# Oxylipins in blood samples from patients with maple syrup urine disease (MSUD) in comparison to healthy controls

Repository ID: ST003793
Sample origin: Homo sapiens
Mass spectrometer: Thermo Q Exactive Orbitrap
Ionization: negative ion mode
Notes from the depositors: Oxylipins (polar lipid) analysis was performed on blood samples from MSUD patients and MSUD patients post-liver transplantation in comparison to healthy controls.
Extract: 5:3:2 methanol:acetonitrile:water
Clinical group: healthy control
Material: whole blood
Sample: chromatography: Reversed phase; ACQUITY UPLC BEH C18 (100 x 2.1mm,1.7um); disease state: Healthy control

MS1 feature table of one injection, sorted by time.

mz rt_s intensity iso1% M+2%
126.935 124 2.5e5 - -
528.151 124 2.4e5 28 35
272.089 124 2.4e5 - -
516.095 124 2.3e5 - -
517.094 124 2.1e5 - -
580.125 124 2.0e5 - -
328.059 124 1.5e5 - -
612.116 124 1.3e5 - -
518.091 124 1.3e5 - -
141.091 124 1.2e5 - -
115.045 124 9.9e4 - -
602.239 124 9.7e4 - -
582.084 124 8.9e4 - -
564.206 124 6.5e4 - -
197.081 124 6.1e4 - -
427.234 125 2.4e5 - -
518.135 125 1.6e5 - -
451.197 125 1.6e5 - -
498.132 125 1.5e5 - -
144.074 125 1.3e5 - -
343.973 125 7.0e4 - -
498.190 125 2.2e5 - -
408.180 125 1.5e5 - -
511.256 125 8.2e4 - -
135.049 125 6.8e4 - -
116.924 125 5.9e4 - -
271.050 125 1.0e5 - -
209.079 126 5.9e5 11 -
125.096 126 4.6e5 - -
511.192 126 7.1e4 - -
223.045 126 6.8e4 - -
112.998 126 6.5e4 - -
696.281 126 1.5e5 - -
283.119 126 8.2e4 - -
430.166 126 3.6e5 21 -
690.292 126 3.6e5 35 -
570.212 126 1.3e5 - -
359.990 126 1.3e5 - -
510.189 126 1.2e5 - -
175.097 127 4.7e5 - -
419.146 127 1.6e5 - -
273.125 127 1.4e5 - -
698.298 127 1.3e5 - -
769.251 127 1.2e5 - -
225.069 127 1.1e5 - -
630.232 127 7.4e4 - -
481.182 127 7.2e4 - -
115.075 127 6.4e4 - -
329.115 127 1.8e5 - -
333.111 127 8.8e4 - -
162.055 127 8.6e4 - -
245.139 127 3.8e5 - -
297.135 127 3.3e5 18 -
174.055 127 1.2e5 - -
130.065 127 9.6e4 - -
259.119 127 6.6e4 - -
622.267 127 6.2e4 - -
562.244 128 4.9e5 - -
528.202 128 4.5e5 26 -
425.219 128 3.2e5 - -
583.273 128 2.3e5 - -
538.185 128 1.9e5 - -
610.190 128 1.4e5 61 -
211.097 128 1.4e5 - -
562.209 128 1.2e5 - -
524.299 128 1.1e5 - -
502.224 128 1.0e5 - -
598.265 128 1.0e5 - -
576.223 128 9.4e4 - -
381.029 128 8.5e4 - -
584.228 128 7.8e4 - -
439.198 128 6.2e4 - -
345.156 128 1.1e5 - -
240.088 128 1.0e5 - -
326.138 129 4.3e5 12 -
181.086 129 2.1e5 - -
201.022 129 1.6e5 - -
563.247 129 1.6e5 - -
414.190 129 1.5e5 - -
184.105 129 1.0e5 - -
225.060 129 9.5e4 - -
217.017 129 9.1e4 - -
267.124 129 8.0e4 - -
156.102 129 7.6e4 - -
155.107 129 7.0e4 - -
287.952 129 6.4e4 - -
344.017 129 6.3e4 - -
311.151 129 6.3e4 - -
137.096 129 6.0e4 - -
200.092 129 7.6e4 - -
194.045 130 4.2e5 - -
215.129 130 2.4e5 - -
224.563 130 2.3e5 - -
211.046 130 1.8e5 - -
150.055 130 1.4e5 - -
608.310 130 8.6e4 - -
241.144 130 7.7e4 - -
251.090 130 7.2e4 - -
216.124 130 6.5e4 - -
608.248 130 4.3e5 33 -
720.303 130 2.6e5 39 -
446.197 130 2.0e5 - -
222.077 130 1.7e5 - -
668.306 130 1.5e5 - -
165.040 130 1.5e5 - -
243.033 130 1.2e5 - -
165.091 130 1.1e5 - -
269.151 130 8.2e4 - -
227.092 130 7.5e4 - -
135.044 130 7.1e4 - -
518.200 130 6.6e4 - -
322.887 130 6.2e4 - -
423.203 130 2.7e5 23 -
453.213 130 2.4e5 - -
624.243 130 1.9e5 34 -
670.322 130 1.5e5 41 -
417.131 130 1.2e5 - -
650.259 130 1.2e5 - -
670.265 130 1.1e5 - -
285.135 130 7.8e4 - -
609.288 130 7.7e4 - -
273.044 130 7.0e4 - -
546.213 131 4.0e5 28 -
632.248 131 2.2e5 29 -
716.308 131 1.2e5 - -
712.276 131 1.0e5 - -
443.184 131 7.1e4 - -
153.946 131 6.5e4 - -
483.224 131 6.4e4 - -
534.249 131 6.2e4 - -
541.266 131 5.2e5 33 -
381.107 131 3.4e5 21 -
626.259 131 3.1e5 29 -
560.228 131 3.1e5 32 -
173.117 131 3.0e5 - -
588.259 131 2.3e5 34 -
578.238 131 1.8e5 33 -
155.070 131 1.0e5 - -
648.242 131 9.8e4 - -
718.323 131 9.4e4 - -
586.244 131 9.1e4 - -
375.120 131 8.2e4 - -
371.078 131 8.1e4 - -
500.208 132 3.2e5 - -
426.162 132 1.9e5 44 -
377.921 132 1.3e5 - -
496.173 132 1.3e5 - -
399.118 132 1.2e5 - -
472.176 132 1.1e5 - -
705.311 132 1.1e5 - -
700.313 132 1.0e5 - -
602.193 132 9.3e4 - -
596.248 132 9.0e4 - -
606.234 132 8.7e4 - -
239.075 132 6.9e4 - -
726.290 132 6.4e4 - -
635.267 132 6.0e4 - -
253.108 132 6.9e4 - -
454.217 132 6.6e4 - -
377.136 132 2.3e5 - -
229.108 132 2.0e5 - -
138.018 132 1.4e5 - -
145.050 132 1.1e5 - -
403.234 132 1.0e5 - -
588.224 132 7.5e4 - -
490.188 132 6.4e4 - -
182.988 132 6.0e4 - -
490.224 133 3.4e5 - -
704.308 133 2.9e5 - -
329.115 133 2.5e5 - -
630.271 133 2.5e5 - -
673.285 133 1.8e5 - -
427.170 133 1.5e5 - -
501.211 133 9.4e4 - -
387.184 133 7.7e4 - -
570.249 133 6.2e4 - -
536.210 133 1.0e5 - -
694.264 133 8.4e4 - -
411.118 133 8.1e4 - -
139.112 133 7.7e4 - -
502.187 134 3.4e5 30 -
448.157 134 2.2e5 39 -
550.245 134 1.3e5 - -
299.104 134 1.2e5 - -
491.227 134 8.4e4 - -
333.110 134 6.0e4 - -
214.144 134 2.9e5 - -
460.213 134 1.0e5 - -
390.171 134 9.8e4 - -
275.150 134 9.0e4 - -
426.222 134 9.0e4 - -
239.085 134 8.1e4 - -
149.060 134 7.8e4 - -
624.281 134 7.2e4 - -
650.297 134 7.1e4 - -
568.234 134 6.3e4 - -
462.177 134 3.8e5 26 -
434.197 134 1.8e5 - -
444.181 135 1.9e5 - -
574.243 135 1.8e5 33 -
229.144 135 1.2e5 - -
485.240 135 8.6e4 - -
203.128 135 6.5e4 - -
269.101 135 6.1e4 - -
539.250 135 2.3e5 34 -
495.224 135 2.0e5 28 -
283.119 135 8.9e4 - -
271.119 135 7.8e4 - -
153.091 135 9.2e4 - -
308.009 135 5.9e4 - -
257.101 136 1.8e5 - -
241.108 136 1.5e5 - -
268.083 136 1.2e5 - -
246.038 136 1.2e5 - -
301.120 136 9.9e4 - -
225.069 136 8.3e4 - -
353.197 136 7.6e4 - -
179.071 136 7.5e4 - -
236.009 136 7.1e4 - -
385.170 136 6.8e4 - -
319.071 136 6.0e4 - -
176.959 136 5.9e4 - -
155.107 136 2.1e5 - -
572.229 136 2.0e5 31 -
397.187 136 8.4e4 - -
544.198 136 6.2e4 - -
672.282 136 5.2e5 - -
610.300 136 4.0e5 - -
554.216 136 3.1e5 27 -
458.197 136 3.0e5 31 -
401.218 136 2.4e5 23 -
634.264 136 1.5e5 - -
654.327 136 1.3e5 - -
492.178 136 1.0e5 - -
371.078 136 1.0e5 - -
479.250 136 9.6e4 - -
706.323 136 9.6e4 - -
596.285 136 9.5e4 - -
351.181 136 6.5e4 - -
199.097 137 4.5e5 13 -
674.298 137 3.5e5 35 -
381.107 137 3.5e5 18 -
610.263 137 2.0e5 30 -
199.133 137 2.0e5 - -
722.319 137 1.4e5 36 -
604.254 137 1.4e5 - -
145.080 137 1.1e5 - -
195.050 137 8.8e4 - -
403.089 137 8.2e4 - -
449.164 137 8.2e4 - -
145.091 137 7.8e4 - -
248.010 137 7.6e4 - -
196.061 137 7.0e4 - -
361.141 137 6.0e4 - -
606.269 137 1.8e5 - -
528.202 137 1.6e5 - -
552.201 137 1.1e5 - -
516.238 137 6.8e4 - -
598.245 138 1.8e5 36 -
406.165 138 9.7e4 - -
494.194 138 9.2e4 - -
403.161 138 8.8e4 - -
568.234 138 6.1e4 - -
473.651 138 6.1e4 - -
243.124 138 4.4e5 - -
410.227 138 1.7e5 - -
179.053 138 2.4e5 - -
133.065 138 1.7e5 - -
172.105 138 1.7e5 - -
542.216 138 1.1e5 - -
512.207 138 9.7e4 - -
275.045 139 3.4e5 - -
203.045 139 2.3e5 - -
602.193 139 1.2e5 - -
525.270 139 1.2e5 - -
259.067 139 1.1e5 - -
514.223 139 7.6e4 - -
205.042 139 6.9e4 - -
169.122 139 6.2e4 - -
618.188 139 1.1e5 - -
301.166 139 8.4e4 - -
343.033 139 7.1e4 - -
299.150 139 1.1e5 - -
311.151 139 6.3e4 - -
143.107 140 2.7e5 - -
688.277 140 2.3e5 37 -
447.260 140 1.5e5 - -
352.086 140 1.3e5 - -
193.086 140 1.1e5 - -
233.085 140 1.0e5 - -
137.034 140 6.5e4 - -
221.154 140 6.4e4 - -
590.274 140 3.9e5 32 -
470.195 140 2.5e5 - -
405.192 140 2.4e5 28 -
654.269 140 2.1e5 37 -
339.229 140 1.3e5 - -
611.304 140 1.3e5 - -
613.320 140 1.3e5 - -
411.185 140 1.2e5 - -
558.249 140 1.1e5 - -
345.146 140 1.1e5 - -
464.208 140 1.0e5 - -
636.280 140 9.0e4 - -
468.178 140 7.1e4 - -
469.208 140 5.9e4 - -
239.092 140 2.1e5 - -
427.180 140 8.3e4 - -
308.009 140 6.0e4 - -
330.118 141 6.5e4 - -
451.211 141 6.0e4 - -
203.128 141 1.7e5 - -
480.178 141 1.2e5 - -
188.071 141 1.2e5 - -
225.113 141 5.1e5 12 -
586.198 141 1.0e5 - -
508.232 141 9.3e4 - -
612.316 142 4.1e5 - -
130.065 142 1.9e5 - -
524.264 142 1.5e5 - -
702.292 142 1.4e5 - -
604.305 142 9.4e4 - -
428.206 142 8.5e4 - -
682.322 142 8.4e4 - -
167.107 142 7.0e4 - -
453.227 142 6.7e4 - -
287.150 142 6.5e4 - -
608.285 142 2.4e5 - -
686.297 142 2.0e5 39 -
594.271 142 1.1e5 - -
127.038 142 7.7e4 - -
486.192 142 7.4e4 - -
522.189 142 6.5e4 - -
590.239 142 1.6e5 - -
558.213 142 1.6e5 - -
160.975 142 1.5e5 - -
237.113 142 8.3e4 - -
375.156 142 7.4e4 - -
343.130 143 1.7e5 - -
544.233 143 1.5e5 27 -
340.153 143 1.4e5 - -
139.112 143 7.3e4 - -
391.151 143 6.6e4 - -
444.181 143 6.1e4 - -
538.242 144 6.7e4 - -
498.192 144 5.9e5 23 -
231.124 144 2.0e5 - -
481.245 144 1.6e5 - -
160.975 144 1.5e5 - -
211.134 144 1.3e5 - -
440.178 144 7.5e4 - -
223.096 144 6.3e4 - -
127.075 144 1.7e5 - -
198.040 144 1.2e5 - -
407.173 144 7.4e4 - -
136.893 144 6.1e4 - -
631.241 145 1.3e5 - -
271.119 145 7.9e4 - -
293.187 145 7.1e4 - -
429.214 145 2.0e5 - -
223.028 145 1.7e5 - -
255.124 145 1.5e5 - -
630.271 145 7.9e4 - -
492.178 145 6.3e4 - -
472.213 145 4.7e5 25 -
460.213 145 1.8e5 33 -
676.313 145 1.8e5 27 -
179.055 145 1.2e5 - -
520.173 145 7.9e4 - -
494.195 145 6.8e4 - -
257.140 146 4.3e5 17 -
652.311 146 3.9e5 - -
221.154 146 1.7e5 - -
341.197 146 1.5e5 - -
202.116 146 1.4e5 - -
363.120 146 1.1e5 - -
281.140 146 8.3e4 - -
571.253 146 6.7e4 - -
267.124 146 6.6e4 - -
357.110 146 1.6e5 - -
385.169 146 1.0e5 - -
269.130 146 4.7e5 19 -
182.988 146 9.2e4 - -
522.189 146 9.2e4 - -
397.072 146 9.0e4 - -
373.104 146 8.2e4 - -
182.045 146 7.4e4 - -
399.203 147 2.1e5 26 -
470.197 147 1.3e5 - -
127.039 147 7.6e4 - -
238.579 147 6.1e4 - -
594.306 147 2.8e5 30 -
570.249 147 1.9e5 - -
389.197 147 1.3e5 - -
653.315 147 1.3e5 - -
488.193 147 8.2e4 - -
527.213 147 7.2e4 - -
528.264 147 6.9e4 - -
333.109 147 6.8e4 - -
246.143 147 6.5e4 - -
